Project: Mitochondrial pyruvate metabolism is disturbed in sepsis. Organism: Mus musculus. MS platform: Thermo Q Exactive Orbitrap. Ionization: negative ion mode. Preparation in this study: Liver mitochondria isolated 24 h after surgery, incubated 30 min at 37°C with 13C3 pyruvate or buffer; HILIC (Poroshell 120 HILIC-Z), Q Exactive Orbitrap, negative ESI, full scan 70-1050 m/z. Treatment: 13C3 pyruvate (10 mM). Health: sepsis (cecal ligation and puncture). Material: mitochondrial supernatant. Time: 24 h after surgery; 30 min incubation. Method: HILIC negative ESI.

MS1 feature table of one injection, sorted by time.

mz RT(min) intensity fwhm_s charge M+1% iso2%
317.019 34.57 7.5e5 9 - - -
157.012 34.57 5.8e5 23 - - -
443.012 34.58 3.2e5 8 - - -
263.011 34.59 4.9e6 14 - - -
277.027 34.59 1.4e6 12 1 9 -
330.998 34.59 1.4e6 10 1 11 -
251.050 34.59 1.3e6 20 - - -
303.003 34.59 1.2e6 9 - - -
155.033 34.59 4.2e5 24 - - -
373.045 34.59 3.3e5 8 - - -
385.006 34.60 5.8e5 7 - - -
143.991 34.60 5.2e5 25 - - -
209.004 34.61 2.7e6 23 1 6 -
415.056 34.61 6.5e5 13 - - -
276.990 34.61 4.2e5 20 - - -
358.993 34.61 3.5e5 17 - - -
403.020 34.62 3.9e5 12 - - -
345.013 34.63 4.8e6 13 1 9 -
427.018 34.63 2.0e6 12 1 12 -
141.014 34.63 1.0e6 5 - - -
333.052 34.63 9.4e5 16 1 15 -
567.027 34.63 8.3e5 10 1 16 -
413.001 34.63 6.8e5 11 - - -
359.029 34.63 5.1e5 10 - - -
591.025 34.63 3.4e5 9 - - -
264.015 34.63 3.3e5 13 - - -
583.022 34.63 3.1e5 10 - - -
373.009 34.64 2.9e6 16 1 10 -
509.022 34.64 7.2e5 11 - - -
147.030 34.64 3.5e5 4 - - -
731.032 34.64 3.1e5 9 - - -
485.023 34.65 8.9e5 12 - - -
649.030 34.65 4.7e5 10 - - -
306.025 34.66 2.3e6 18 1 20 -
537.016 34.66 7.3e5 14 1 14 -
619.020 34.66 3.8e5 13 - - -
469.028 34.67 5.7e6 15 1 14 -
551.032 34.67 2.1e6 14 1 16 -
143.021 34.67 1.3e6 29 - - -
497.060 34.67 4.3e5 12 - - -
455.012 34.68 1.4e6 15 - - -
291.006 34.69 4.2e6 18 1 9 -
633.035 34.69 9.5e5 14 - - -
715.037 34.70 5.3e5 13 - - -
127.996 34.72 5.8e5 26 - - -
212.069 34.72 3.5e5 12 - - -
225.024 34.72 3.4e5 20 - - -
113.993 34.72 3.1e5 33 - - -
127.001 34.73 9.8e6 8 - - -
141.014 34.81 1.0e6 11 - - -
130.944 34.83 7.7e6 2 - - -
402.999 34.84 4.1e5 18 - - -
212.070 34.87 3.5e5 12 - - -
212.069 34.87 3.5e5 38 - - -
147.030 34.88 3.6e5 53 - - -
130.944 34.89 8.2e6 3 - - -
529.037 34.89 3.2e5 16 - - -
320.995 34.90 6.5e5 19 - - -
299.005 34.92 1.7e6 5 - - -
462.088 34.92 1.2e6 17 - - -
460.072 34.93 3.9e5 19 - - -
447.034 34.95 8.8e5 18 1 19 -
365.030 34.96 1.7e6 18 1 14 13
283.027 35.00 5.1e6 19 1 10 14
174.002 35.00 4.8e5 17 - - -
156.991 35.01 2.2e6 44 - - -
351.014 35.01 3.3e5 19 - - -
269.012 35.02 7.3e5 19 - - -
236.991 35.02 3.8e5 21 - - -
463.011 35.02 3.8e5 21 - - -
141.020 35.03 4.6e5 5 - - -
130.944 35.04 8.1e6 10 1 1 -
202.026 35.05 2.7e6 20 - - -
187.010 35.05 1.4e6 21 1 7 -
173.104 35.05 4.2e5 13 - - -
343.035 35.09 3.5e5 17 - - -
381.007 35.10 9.6e5 26 1 13 -
173.104 35.11 4.2e5 7 - - -
481.982 35.12 3.9e5 54 - - -
399.978 35.13 7.1e5 78 - - -
116.928 35.14 4.2e6 3 - - -
202.987 35.15 2.3e6 44 1 6 -
113.024 35.15 1.9e6 185 - - -
189.979 35.15 1.3e6 30 - - -
220.995 35.15 7.8e5 34 - - -
189.008 35.15 7.5e5 27 - - -
359.012 35.15 7.2e5 19 1 11 16
284.989 35.15 5.9e5 33 - - -
299.005 35.16 4.6e6 31 1 10 -
398.981 35.16 6.0e5 66 - - -
376.986 35.22 4.1e5 20 - - -
173.104 35.23 4.0e5 17 - - -
263.993 35.25 4.2e6 27 - - -
374.990 35.25 8.5e5 24 - - -
390.963 35.25 4.8e5 20 - - -
303.985 35.25 3.2e5 27 - - -
335.973 35.25 3.1e5 23 - - -
235.998 35.26 1.5e6 24 - - -
394.959 35.26 3.2e5 44 - - -
474.968 35.26 3.1e5 35 - - -
221.983 35.32 2.7e6 27 - - -
393.961 35.32 1.3e6 55 - - -
392.963 35.32 9.2e5 42 - - -
87.045 35.32 6.9e6 5 - - -
158.939 35.32 5.1e6 70 - - -
314.977 35.32 1.0e6 30 - - -
231.978 35.32 8.6e5 31 1 14 89
218.959 35.32 5.4e5 28 - - -
201.957 35.33 4.8e5 31 - - -
249.977 35.34 2.9e6 28 1 6 -
207.967 35.34 1.6e6 29 - - -
103.920 35.34 3.2e5 23 - - -
291.987 35.35 8.6e5 28 - - -
230.979 35.35 7.3e5 31 - - -
475.965 35.38 3.5e5 33 - - -
268.941 35.39 3.9e5 33 - - -
235.962 35.40 3.2e5 22 - - -
113.024 35.51 1.7e6 5 - - -
141.019 35.63 7.3e5 2 - - -
115.922 35.63 4.0e5 4 - - -
113.024 35.64 1.7e6 9 - - -
147.030 35.64 3.1e5 36 - - -
130.944 35.71 6.6e6 7 - - -
130.944 35.89 6.4e6 5 - - -
113.024 35.91 1.6e6 6 - - -
116.928 35.92 5.6e6 47 - - -
116.928 35.99 6.6e6 4 - - -
130.944 36.05 6.1e6 6 1 1 -
161.045 36.14 3.2e6 20 - - -
119.035 36.14 1.4e6 9 - - -
116.928 36.15 7.3e6 2 - - -
130.944 36.15 6.6e6 8 - - -
113.024 36.15 2.0e6 39 - - -
119.035 36.25 1.6e6 15 - - -
158.939 36.27 3.3e6 7 - - -
116.928 36.36 7.5e6 8 - - -
130.944 36.38 5.9e6 10 - - -
116.928 36.44 8.6e6 5 - - -
130.944 36.51 6.1e6 4 - - -
158.939 36.51 3.7e6 11 - - -
161.045 36.51 3.2e6 14 - - -
119.035 36.51 1.6e6 11 - - -
116.928 36.57 7.9e6 6 - - -
235.978 36.61 7.9e5 4 - - -
161.046 36.62 2.4e6 2 - - -
158.939 36.65 3.4e6 18 - - -
116.929 36.67 8.6e6 7 - - -
161.045 36.67 2.8e6 6 - - -
119.035 36.67 1.4e6 5 1 6 -
130.944 36.68 5.6e6 12 - - -
116.928 36.72 8.4e6 2 - - -
116.928 36.78 7.8e6 7 - - -
